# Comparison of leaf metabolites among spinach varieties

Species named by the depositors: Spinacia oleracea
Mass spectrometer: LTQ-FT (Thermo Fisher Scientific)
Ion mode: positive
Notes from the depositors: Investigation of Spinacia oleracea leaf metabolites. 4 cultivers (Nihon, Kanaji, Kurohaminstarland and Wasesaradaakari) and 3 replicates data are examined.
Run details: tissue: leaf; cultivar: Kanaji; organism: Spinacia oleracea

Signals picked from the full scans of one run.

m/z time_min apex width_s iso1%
394.327 15.83 9.3e3 28 -
551.350 15.83 7.8e3 22 -
377.041 15.86 3.3e4 37 -
609.264 15.86 1.1e4 27 -
394.331 15.86 1.0e4 24 -
459.208 15.91 9.9e3 11 -
810.448 15.91 5.3e3 82 -
540.934 15.91 3.7e3 15 -
717.501 15.94 2.3e4 6 52
256.175 15.94 2.1e4 8 -
717.752 15.94 1.8e4 8 -
381.035 15.94 1.2e4 17 -
1120.726 15.94 7.7e3 28 -
188.019 15.94 7.3e3 67 -
207.159 15.98 5.7e3 29 -
266.232 16.04 3.8e4 33 -
142.097 16.04 1.3e4 32 -
553.260 16.04 6.8e3 24 -
951.260 16.08 1.9e4 11 -
376.042 16.08 1.4e4 13 -
188.019 16.08 6.1e3 9 -
342.175 16.13 1.7e4 9 -
1123.676 16.13 4.9e3 19 -
786.163 16.16 2.7e4 15 38
236.184 16.16 2.4e4 32 -
469.353 16.16 1.6e4 53 -
325.149 16.16 1.4e4 11 -
559.297 16.16 1.3e4 6 -
393.585 16.16 1.0e4 11 -
304.636 16.16 3.8e3 17 -
405.208 16.19 5.0e3 67 -
811.437 16.19 4.5e3 16 -
609.263 16.23 1.2e4 29 -
339.128 16.23 7.1e3 14 -
594.240 16.26 1.0e4 11 -
266.232 16.29 4.1e4 16 -
298.097 16.29 3.3e4 8 -
346.160 16.29 2.7e4 6 -
1118.721 16.29 2.5e4 139 78
465.201 16.29 1.6e4 8 -
391.284 16.29 1.4e4 82 41
504.721 16.29 1.4e4 10 -
356.155 16.29 1.0e4 14 -
359.751 16.29 7.5e3 87 -
195.087 16.29 5.5e3 48 -
298.095 16.29 4.5e3 7 -
377.035 16.29 4.5e3 9 -
381.035 16.32 1.2e4 97 -
143.118 16.32 7.7e3 24 -
379.042 16.32 4.1e3 18 -
336.816 16.36 4.4e4 10 -
413.141 16.36 3.1e4 12 -
142.098 16.36 1.4e4 12 -
518.737 16.39 1.7e4 8 -
552.264 16.39 1.5e4 10 -
517.228 16.42 4.3e4 14 26
266.233 16.42 2.9e4 16 -
810.950 16.42 3.7e3 17 -
664.247 16.46 1.2e4 10 -
385.185 16.49 2.0e4 8 -
142.097 16.49 1.5e4 29 -
810.899 16.49 1.3e4 18 -
553.261 16.49 8.0e3 31 -
236.184 16.52 2.5e4 13 -
224.185 16.52 1.5e4 51 -
294.264 16.56 1.3e4 127 -
1139.650 16.56 8.3e3 45 -
267.236 16.56 8.1e3 23 -
188.018 16.56 5.3e3 13 -
236.180 16.56 3.3e3 13 -
223.133 16.61 1.5e4 15 -
235.182 16.61 1.2e4 19 -
607.265 16.61 8.1e3 11 -
249.206 16.64 1.6e4 29 -
541.281 16.64 8.7e3 15 -
540.946 16.68 2.6e4 92 -
195.087 16.68 7.2e3 24 -
236.184 16.71 2.6e4 19 -
356.155 16.71 2.4e4 13 -
339.128 16.75 1.8e4 9 -
732.271 16.75 1.4e4 8 -
810.899 16.78 1.2e4 19 -
266.232 16.82 3.5e4 13 -
206.099 16.82 1.8e4 13 -
198.185 16.85 1.2e4 25 -
810.433 16.88 9.0e3 16 -
1495.727 16.91 1.3e4 91 -
102.547 16.91 1.1e4 7 -
376.043 16.94 1.2e4 23 -
249.206 16.97 1.5e4 25 -
102.548 16.97 1.4e4 11 -
102.549 16.99 2.1e4 8 -
142.097 16.99 1.3e4 31 -
810.934 16.99 1.1e4 10 -
1102.698 17.04 1.3e4 211 -
791.642 17.07 3.6e4 7 -
406.134 17.07 3.5e4 13 -
791.892 17.07 3.5e4 7 -
389.107 17.07 2.8e4 8 -
266.232 17.13 3.3e4 14 -
377.041 17.13 3.2e4 14 -
236.184 17.16 2.5e4 31 -
382.029 17.16 7.8e3 59 -
375.979 17.16 3.7e3 19 -
386.202 17.19 2.2e4 11 -
249.206 17.23 1.4e4 9 -
266.232 17.28 4.1e4 9 15
473.201 17.28 2.4e4 11 -
508.238 17.28 2.1e4 11 -
474.218 17.28 9.9e3 9 -
470.356 17.28 6.5e3 42 -
189.017 17.28 5.7e3 15 -
550.176 17.31 3.4e4 21 27
1095.273 17.31 2.3e4 10 -
1095.475 17.31 2.2e4 11 -
1119.725 17.31 1.9e4 57 -
378.041 17.31 1.1e4 16 -
541.281 17.31 7.7e3 28 -
249.206 17.38 1.4e4 25 -
1103.698 17.38 5.8e3 11 -
786.248 17.42 2.2e4 11 -
1106.474 17.45 2.7e4 7 -
188.019 17.45 8.4e3 26 -
1106.275 17.50 2.0e4 9 -
142.097 17.50 1.8e4 13 -
268.081 17.53 4.1e4 9 -
645.249 17.56 3.0e4 7 -
1303.375 17.56 2.6e4 7 -
224.185 17.59 1.2e4 21 -
389.108 17.59 1.1e4 7 -
834.199 17.59 6.1e3 7 -
457.111 17.63 2.8e4 9 -
285.108 17.63 1.4e4 16 -
268.081 17.66 4.1e4 10 -
391.284 17.66 1.2e4 45 -
1112.684 17.69 1.6e4 11 -
1054.050 17.69 1.4e4 18 -
1054.718 17.69 1.0e4 15 -
1111.880 17.74 3.3e4 9 -
1112.082 17.74 3.1e4 9 -
1112.281 17.74 2.4e4 9 -
1054.383 17.74 1.2e4 15 -
189.018 17.74 5.6e3 13 -
249.206 17.77 1.5e4 31 -
198.185 17.77 1.3e4 32 -
440.148 17.80 2.9e4 11 -
239.211 17.80 4.0e3 14 -
818.271 17.84 3.0e4 13 -
540.612 17.84 3.0e4 59 -
224.186 17.84 1.5e4 23 -
469.353 17.84 1.3e4 37 -
612.208 17.84 1.3e4 89 -
398.202 17.87 1.9e4 8 -
381.035 17.87 8.9e3 22 -
324.207 17.87 7.0e3 39 -
951.261 17.91 3.8e4 7 -
965.226 17.91 2.2e4 11 -
142.097 17.96 1.5e4 8 -
331.478 17.98 3.5e4 8 62
1495.716 17.98 1.7e4 12 -
380.023 17.98 7.7e3 16 -
475.217 18.01 1.4e4 11 -
378.026 18.01 1.3e4 64 -
331.489 18.04 1.6e4 12 -
266.232 18.06 3.8e4 57 -
378.027 18.06 2.1e4 55 -
344.134 18.09 4.6e4 13 -
573.313 18.09 4.6e4 10 -
142.097 18.12 4.2e4 15 -
786.542 18.12 4.1e4 8 -
637.824 18.12 3.0e4 14 -
524.544 18.12 1.8e4 12 -
796.028 18.15 3.7e4 8 -
359.751 18.15 2.8e4 9 -
539.614 18.15 2.0e4 9 -
1259.124 18.20 3.0e4 7 -
539.624 18.20 2.4e4 14 -
249.206 18.20 2.1e4 45 -
359.748 18.20 1.8e4 18 -
377.041 18.29 4.2e4 100 -
1118.722 18.29 2.6e4 23 -
631.226 18.29 2.1e4 8 -
669.174 18.29 2.0e4 9 -
609.264 18.29 1.5e4 125 -
671.181 18.33 2.3e4 8 -
506.223 18.33 1.8e4 9 -
471.186 18.36 2.2e4 8 -
612.207 18.39 1.1e4 20 -
266.232 18.44 3.9e4 34 -
541.281 18.44 8.4e3 16 -
951.261 18.47 3.4e4 10 -
376.032 18.47 2.3e4 36 -
812.417 18.51 6.0e3 14 -
1102.698 18.56 1.2e4 20 -
198.185 18.56 1.2e4 53 -
294.264 18.56 1.1e4 9 -
378.031 18.59 1.9e4 11 -
469.354 18.62 1.4e4 23 -
792.780 18.65 3.7e4 8 -
521.864 18.68 4.4e4 8 -
